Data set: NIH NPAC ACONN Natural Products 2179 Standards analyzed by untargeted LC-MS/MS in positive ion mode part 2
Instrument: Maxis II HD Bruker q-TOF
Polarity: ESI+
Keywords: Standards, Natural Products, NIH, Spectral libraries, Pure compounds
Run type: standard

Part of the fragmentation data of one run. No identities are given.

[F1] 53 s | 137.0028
77.945;64
77.986;197
78.977;42
79.022;47
85.999;356
86.972;113
86.992;876
89.861;41
91.986;49
95.009;873
95.999;999
96.076;51
96.130;37
97.005;149
104.016;616
105.006;81
107.999;43
116.005;147
116.997;46
120.962;36
125.012;94
126.008;38

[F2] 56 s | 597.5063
136.977;92
150.957;56
152.945;66
154.983;86
155.935;61
170.961;111
259.929;46
395.485;86
452.001;46
472.491;55
472.987;60
499.004;46
507.500;73
519.493;182
520.500;60
528.498;999
529.001;268
529.496;107
537.496;103
545.493;111
545.958;62
565.958;98

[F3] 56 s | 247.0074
90.900;85
92.902;31
99.003;42
108.914;46
109.978;31
110.914;46
125.003;141
125.971;54
140.997;205
143.013;360
143.983;345
153.897;212
159.008;999
168.917;143
168.992;202
171.906;283
171.966;52
186.929;399
187.002;513
189.915;124
191.916;45
204.940;50

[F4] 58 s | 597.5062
136.976;90
152.943;116
153.950;49
154.986;57
170.922;43
170.957;82
265.950;56
433.943;91
442.495;66
451.489;108
478.008;40
498.495;75
507.505;58
519.494;311
519.998;99
528.496;999
529.005;188
529.502;136
537.499;79
545.486;65
545.985;67
565.962;77

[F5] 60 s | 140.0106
76.962;66
78.961;134
78.995;317
80.992;135
90.116;127
96.971;109
97.009;999
99.002;281
101.991;129
105.106;113
106.952;67
110.014;154
118.995;116
120.983;93
122.968;252
124.968;139
125.003;80
137.939;106

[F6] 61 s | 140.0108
78.997;403
79.020;111
79.986;120
80.998;84
88.992;103
97.007;796
99.002;999
101.995;214
106.959;131
107.964;78
108.989;119
109.015;190
109.943;120
110.010;152
115.021;105
117.013;187
119.017;129
122.948;82
122.977;94
124.965;358
124.989;155

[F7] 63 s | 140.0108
78.968;105
78.996;234
80.990;133
88.987;48
90.985;147
92.992;198
97.008;758
97.028;147
98.014;67
99.003;999
101.995;201
108.991;263
110.008;270
115.021;82
122.973;257
123.972;120
124.966;311
124.996;93
125.940;123
125.969;101
127.952;126

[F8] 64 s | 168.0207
78.011;132
78.999;79
83.988;104
87.019;119
88.007;209
91.986;301
95.012;109
96.024;77
100.001;999
101.003;402
101.997;681
105.898;75
108.017;887
109.007;499
111.003;530
112.002;111
120.977;148
131.011;125
138.021;391
140.000;105
153.982;79
159.006;82

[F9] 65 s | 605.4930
137.925;137
150.954;34
152.948;436
154.949;39
155.935;167
168.962;61
170.958;999
172.956;51
173.944;117
188.968;142
247.932;67
250.911;56
321.937;45
453.955;56
536.480;76
544.495;46
545.489;664
545.987;167
546.480;63
565.960;90
566.491;99
575.497;110

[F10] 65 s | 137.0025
74.009;92
76.994;157
77.987;102
79.021;96
86.002;990
86.992;899
87.927;58
90.034;46
94.949;71
95.009;721
95.999;999
97.004;154
97.995;62
104.014;826
105.003;83
107.001;52
108.981;90
116.004;464
117.005;110
118.985;86
125.013;92
134.922;66

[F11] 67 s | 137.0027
73.979;71
76.997;144
77.989;228
78.015;49
85.915;42
86.003;640
86.967;46
86.992;877
87.053;40
87.996;141
90.947;137
92.994;40
95.010;999
95.051;48
96.000;809
100.002;70
102.952;47
104.013;334
105.005;46
107.933;42
108.006;53
116.004;75

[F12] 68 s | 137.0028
77.986;157
78.986;64
79.023;46
86.003;287
86.992;999
87.927;48
87.996;110
89.996;41
94.988;59
95.010;968
95.968;47
95.998;990
97.006;129
99.009;45
100.003;110
100.991;67
102.951;41
104.015;999
105.014;73
108.955;38
122.939;39
125.011;51

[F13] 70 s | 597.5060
136.974;66
150.951;46
154.984;118
170.956;123
172.997;145
247.929;56
395.483;56
451.488;82
498.505;77
507.500;177
519.489;306
519.723;56
519.989;91
520.503;48
528.496;999
528.996;158
529.492;57
536.497;55
537.495;145
545.475;62
545.978;43
565.959;98

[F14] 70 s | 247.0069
90.906;70
97.008;45
99.001;41
108.914;33
109.978;79
125.003;236
126.926;40
140.996;159
143.014;439
143.985;374
153.896;151
153.971;33
159.008;999
160.008;50
168.919;211
168.994;333
169.991;37
171.905;303
186.928;369
187.002;569
189.916;71
204.938;143

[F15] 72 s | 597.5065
136.975;105
154.985;152
155.930;47
170.960;138
171.961;44
247.932;68
321.922;69
342.924;45
451.498;89
451.990;63
453.960;44
454.935;48
507.496;132
519.487;230
528.499;999
529.000;162
529.493;46
537.510;103
545.482;153
545.960;81
565.959;144
566.949;110

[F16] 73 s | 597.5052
136.975;43
154.984;79
170.958;157
172.998;101
188.967;49
321.928;77
395.484;45
433.936;53
442.479;55
451.494;71
453.948;48
498.488;168
498.989;45
507.501;61
519.485;171
528.416;50
528.498;999
529.001;301
537.500;161
538.005;51
545.483;73
565.978;74

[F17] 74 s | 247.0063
90.906;106
108.915;45
109.980;97
125.001;324
126.924;43
126.983;32
140.997;284
143.013;398
143.985;673
144.999;50
152.987;36
153.894;150
154.896;48
157.013;80
159.008;999
168.917;174
168.993;387
171.905;461
186.929;389
187.003;778
189.916;149
204.944;35

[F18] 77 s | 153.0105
78.996;321
88.990;149
90.980;181
97.007;999
101.014;413
104.959;195
104.997;267
110.021;301
115.020;88
118.018;416
120.989;53
122.969;97
123.006;167
123.975;49
124.986;146
128.017;74
132.018;58
139.001;136
140.982;475
141.018;491
141.987;119
142.998;125

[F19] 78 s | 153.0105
78.980;71
78.995;236
82.007;76
90.949;166
90.977;119
92.998;84
97.006;999
99.013;70
100.994;188
101.015;405
104.995;467
109.012;158
110.022;374
111.995;72
114.996;126
118.018;176
123.013;212
125.002;90
139.000;159
140.983;201
141.015;189
141.985;191

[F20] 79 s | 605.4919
95.010;67
137.926;93
152.947;476
153.946;47
155.936;123
168.964;98
170.958;999
171.957;50
185.949;51
188.968;134
247.932;47
489.485;67
527.487;54
536.479;75
544.488;66
545.489;848
545.987;201
546.483;136
565.969;132
566.495;45
566.985;46
575.493;195

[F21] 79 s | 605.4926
95.008;48
137.924;68
150.954;65
152.947;455
153.942;51
155.934;167
170.958;999
171.958;50
172.954;50
173.942;58
188.969;255
247.934;72
256.969;51
265.942;44
453.953;53
536.476;129
545.489;773
545.988;213
565.962;44
566.500;51
575.487;152
575.992;56

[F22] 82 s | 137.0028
74.013;54
77.000;70
77.987;268
86.005;199
86.992;417
87.927;34
87.994;162
89.897;39
91.981;39
95.010;846
95.958;67
95.998;999
97.007;106
99.009;45
99.091;60
102.954;50
104.016;561
105.013;126
116.007;172
118.950;109
121.910;32
122.945;30

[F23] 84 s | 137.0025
75.096;52
76.997;31
77.987;270
78.994;79
79.019;55
86.001;192
86.992;981
87.928;56
87.991;47
94.954;35
95.009;999
95.061;24
95.999;802
97.008;100
102.003;67
102.925;27
104.015;310
108.013;55
116.005;141
120.970;36
125.018;31
128.013;30

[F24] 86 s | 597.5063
136.973;48
154.984;51
170.957;48
172.996;86
321.928;59
386.471;53
395.487;67
451.494;145
451.998;45
472.482;50
498.499;79
507.505;74
519.492;239
519.988;117
528.495;999
528.997;200
529.505;92
529.998;73
537.500;120
545.482;53
545.956;58
565.953;58

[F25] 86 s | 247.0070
90.901;70
108.914;73
125.001;174
136.985;37
140.999;173
143.012;599
143.985;399
153.894;167
159.007;999
161.005;37
161.994;48
168.918;285
168.992;224
171.905;227
171.980;66
173.904;66
177.025;62
185.006;38
186.929;639
187.002;852
189.917;88
204.939;63

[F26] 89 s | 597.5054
136.976;83
152.947;57
154.983;41
155.934;30
170.958;78
172.994;51
188.938;36
247.942;48
321.935;33
451.498;94
463.494;35
498.494;33
507.498;69
519.488;269
520.486;46
528.498;999
529.001;153
537.503;196
538.010;53
545.491;36
545.961;120
565.960;75

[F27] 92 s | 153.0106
78.995;292
90.978;106
97.008;999
104.996;249
109.009;114
110.019;251
115.018;57
118.015;120
120.989;70
122.969;75
122.989;60
123.009;376
123.155;44
123.976;133
132.014;94
135.929;45
136.982;62
139.001;191
140.981;315
141.016;202
141.989;77
142.994;78

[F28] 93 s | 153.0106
71.082;52
78.995;181
79.019;125
88.985;66
90.949;130
90.980;94
92.002;44
97.007;999
101.013;131
104.996;143
108.991;154
109.012;195
110.018;96
118.021;217
119.023;56
123.009;142
138.960;62
139.002;175
140.982;393
141.015;214
141.988;204
142.999;118

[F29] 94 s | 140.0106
79.019;265
80.940;114
80.992;152
81.017;109
87.044;197
88.994;93
95.008;135
97.006;999
97.997;186
99.006;957
101.984;222
102.994;232
108.990;102
109.978;107
110.010;310
115.017;183
117.017;167
119.017;140
124.967;384
125.970;94
127.985;102
140.012;173

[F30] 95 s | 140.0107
76.965;34
78.997;190
80.991;37
88.993;39
91.956;42
97.007;999
99.004;425
104.968;32
109.014;52
117.015;103
118.996;40
120.024;34
122.957;20
122.990;38
124.969;37
125.975;42

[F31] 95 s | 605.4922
90.948;43
137.925;117
150.951;64
152.948;563
153.941;80
154.949;59
155.935;198
168.962;115
170.958;892
171.964;53
172.957;57
173.946;81
188.968;251
247.932;103
489.479;55
536.479;47
544.492;68
545.488;999
545.981;94
565.966;95
566.490;67
575.489;198

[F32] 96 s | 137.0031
70.040;33
77.986;42
78.010;34
78.982;34
85.986;48
86.003;131
86.968;35
86.992;527
87.999;97
90.944;42
95.009;999
95.999;851
97.008;90
100.003;50
100.947;48
102.953;77
104.014;604
104.035;54
108.015;64
120.965;31
120.980;35
125.012;39

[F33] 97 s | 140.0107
78.993;261
79.021;164
80.978;84
80.992;340
81.008;78
88.991;61
90.989;125
96.970;117
97.007;999
99.002;963
107.003;155
110.009;111
115.022;220
117.023;185
118.996;83
122.961;141
123.979;196
124.965;786
125.971;239
127.976;142

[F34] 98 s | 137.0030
74.012;68
77.000;46
77.032;44
77.987;210
78.995;62
86.004;450
86.046;40
86.993;999
87.998;113
92.980;34
95.010;709
95.092;51
95.998;603
99.005;36
99.997;42
102.958;53
104.015;596
116.003;50
116.145;43
120.963;34
125.012;116
134.083;46

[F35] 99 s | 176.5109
76.997;47
86.003;222
86.993;116
91.054;21
95.009;999
96.002;138
97.007;22
104.015;480
105.013;40
107.000;43
108.995;24
109.989;21
116.006;327
117.004;30
125.011;166
146.009;163

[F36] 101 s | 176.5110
76.997;41
77.987;34
86.003;196
86.993;107
95.009;999
96.002;164
104.015;479
105.012;22
107.001;48
116.006;298
116.999;23
118.000;35
125.012;179
146.009;118

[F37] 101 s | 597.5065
152.946;47
154.986;147
170.956;130
172.993;98
175.989;72
247.934;96
253.079;42
341.937;52
395.486;94
433.938;49
451.500;66
472.484;44
498.501;68
507.495;44
519.493;423
528.497;999
528.996;361
529.494;77
537.502;242
537.999;61
545.490;50
565.963;183

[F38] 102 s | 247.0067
90.904;250
92.902;53
124.087;58
125.001;160
125.976;44
126.924;62
127.988;35
140.997;140
142.009;42
143.014;561
143.983;287
144.936;44
153.896;300
159.007;999
160.010;37
168.921;218
168.992;323
171.905;436
186.930;752
187.001;697
189.912;67
204.932;52

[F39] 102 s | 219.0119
78.994;48
84.963;21
96.007;32
97.008;80
105.045;24
122.986;63
123.987;30
125.970;42
140.996;217
141.987;31
143.932;44
143.982;313
155.963;24
158.955;44
159.008;999
160.908;26
160.993;44
179.049;22
192.966;23
200.999;52
201.108;36
219.011;91

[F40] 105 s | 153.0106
70.958;42
78.995;283
79.020;83
88.990;66
90.972;39
97.007;999
101.014;70
102.006;27
108.991;71
109.011;60
110.017;86
118.016;61
118.929;29
122.968;31
123.009;221
123.977;39
127.000;34
132.953;28
140.980;231
141.016;323
148.957;31
150.964;37

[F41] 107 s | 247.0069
90.903;266
97.008;40
103.980;30
108.901;57
125.001;156
125.976;37
126.925;58
140.996;176
143.013;664
143.983;289
153.896;288
153.966;47
159.008;999
168.918;390
168.965;32
168.993;232
171.905;387
171.981;52
177.019;36
186.929;579
187.001;814
189.915;114

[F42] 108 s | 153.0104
74.930;233
78.996;733
90.978;194
97.008;985
101.015;999
102.021;170
102.978;140
104.960;186
104.994;382
106.964;165
106.974;171
108.991;473
109.012;163
110.020;555
118.017;351
122.969;219
123.009;344
125.958;177
140.981;708
141.016;565
141.989;484
143.968;206

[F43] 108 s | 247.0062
80.991;60
90.903;103
92.900;57
108.915;128
109.978;117
125.001;206
126.929;103
140.997;196
143.013;639
143.983;582
153.894;217
159.007;999
168.918;305
168.991;332
171.905;507
174.129;76
185.005;57
186.929;863
187.002;641
189.916;280
204.937;129
209.946;49

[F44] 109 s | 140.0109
78.996;446
79.019;109
80.991;208
90.988;98
93.985;131
95.009;96
96.944;95
97.009;999
99.003;878
100.996;129
101.995;153
106.948;86
108.969;82
110.009;87
116.993;100
117.013;286
119.014;106
124.938;93
124.967;116
125.975;222
131.998;89
137.948;147

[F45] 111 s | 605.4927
137.925;86
152.948;578
155.934;159
168.964;64
170.959;999
171.955;70
172.953;68
173.942;94
188.969;149
247.934;103
250.919;45
453.950;47
527.976;37
536.481;88
544.492;61
545.487;944
545.989;226
546.478;76
565.963;80
566.486;116
566.988;40
575.496;149

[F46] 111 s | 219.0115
97.009;216
98.988;51
108.998;57
111.004;57
127.000;72
129.005;73
134.959;124
138.981;62
140.993;96
142.995;75
143.984;618
145.974;63
152.952;53
158.954;267
159.008;999
160.103;76
160.125;90
161.997;54
177.017;67
201.002;178
205.977;57
219.011;182

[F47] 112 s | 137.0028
71.005;33
76.997;288
77.986;410
78.990;51
83.015;36
86.003;233
86.992;890
87.928;101
87.992;47
94.961;34
95.009;999
95.998;947
97.006;155
97.993;39
98.984;48
99.007;37
102.952;131
104.014;525
105.011;58
107.998;55
116.007;210
126.999;40

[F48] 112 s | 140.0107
78.997;118
79.019;159
88.993;57
94.064;46
97.006;999
99.003;758
101.004;70
104.017;89
104.962;117
106.952;70
110.006;50
115.018;54
116.998;53
117.013;65
119.014;84
123.974;104
124.966;212
125.952;78
131.997;55
134.957;68

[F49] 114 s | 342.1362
179.086;63
189.069;70
206.074;69
217.066;154
234.069;133
235.076;103
245.059;53
249.091;146
250.096;56
262.063;64
264.100;100
277.084;208
278.087;77
280.095;55
292.096;105
293.078;51
293.106;141
294.099;65
307.089;75
308.095;54
324.123;999
325.125;137

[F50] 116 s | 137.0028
77.985;263
78.014;50
80.005;33
85.998;72
86.993;999
87.060;71
87.999;136
89.965;43
94.893;43
94.986;83
95.010;746
95.998;752
97.002;73
99.007;127
104.016;618
107.990;35
108.009;34
109.990;43
116.006;239
118.949;34
118.991;40
120.044;45

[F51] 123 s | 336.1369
101.951;262
119.961;232
129.059;45
130.030;62
130.066;260
132.071;89
137.972;125
146.062;268
147.063;49
148.040;865
149.045;68
152.965;45
155.982;89
158.063;51
161.072;999
162.075;83
176.071;128
179.965;107
196.959;60
197.973;231
215.985;255
336.134;943

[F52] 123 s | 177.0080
76.998;77
77.987;42
86.003;310
86.994;119
87.996;78
91.054;26
95.009;999
96.005;348
97.004;122
104.015;449
105.012;187
108.006;31
108.996;55
109.986;36
116.006;223
117.005;135
117.999;68
125.013;136
126.011;93
146.008;78
147.006;142
159.009;32

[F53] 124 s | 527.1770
136.061;71
137.053;37
147.046;32
148.050;31
159.049;38
201.071;34
203.067;48
211.045;38
219.171;32
221.122;31
229.088;133
229.826;33
237.092;40
244.059;34
245.051;31
245.074;58
271.022;71
276.067;34
295.085;33
347.093;202
431.137;33
527.174;999

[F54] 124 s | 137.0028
76.997;91
77.986;222
78.987;106
86.002;382
86.972;74
86.992;929
87.994;87
90.949;71
91.985;59
94.869;44
95.010;931
95.998;999
97.002;194
99.014;54
100.995;62
102.952;43
104.015;914
105.011;100
107.989;54
108.012;90
116.006;186
125.008;61

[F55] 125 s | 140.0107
80.992;44
88.084;56
88.989;49
90.987;43
96.961;38
97.008;999
97.030;63
99.004;540
101.994;55
105.950;51
107.945;56
108.997;70
110.010;64
110.986;51
116.999;39
117.015;202
118.971;41
119.017;75
124.965;226
125.973;121
132.123;68
135.947;69

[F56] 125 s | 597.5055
102.092;117
136.974;136
154.988;63
159.079;41
249.117;102
303.049;47
395.488;61
433.933;47
442.487;57
451.500;124
451.998;49
498.490;55
507.506;133
519.179;44
519.494;262
528.498;999
529.000;279
529.498;70
537.504;184
545.489;50
545.953;64
565.971;63

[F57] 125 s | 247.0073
80.992;26
90.903;162
92.902;51
108.915;85
125.003;143
125.972;132
127.926;28
127.969;25
140.998;97
143.013;496
143.982;232
153.896;248
159.007;999
161.008;26
161.996;41
168.917;295
168.990;190
171.905;363
186.930;467
187.003;571
187.935;35
189.913;78

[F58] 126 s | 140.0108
78.995;85
79.020;137
80.991;202
81.022;98
88.991;193
92.986;83
97.008;827
99.003;999
102.953;44
104.960;80
106.952;62
110.004;67
111.011;115
117.012;153
118.016;58
120.993;65
122.978;63
124.963;308
125.956;47
126.982;43
127.990;56
135.973;76

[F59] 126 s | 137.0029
76.998;64
77.987;72
80.011;35
86.004;269
86.993;933
87.927;41
87.990;90
88.935;30
95.009;999
95.100;35
95.999;633
96.997;49
97.988;39
99.002;33
102.952;58
104.014;399
106.012;30
108.010;65
116.008;210
117.002;27
125.011;55

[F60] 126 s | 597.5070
136.975;89
152.945;73
154.989;50
172.998;58
289.989;54
299.932;50
321.928;70
331.975;60
451.490;136
454.939;65
498.495;103
507.501;233
519.497;236
519.985;66
520.482;50
528.497;999
528.993;213
529.497;158
537.493;56
538.523;59
565.959;141
566.953;62
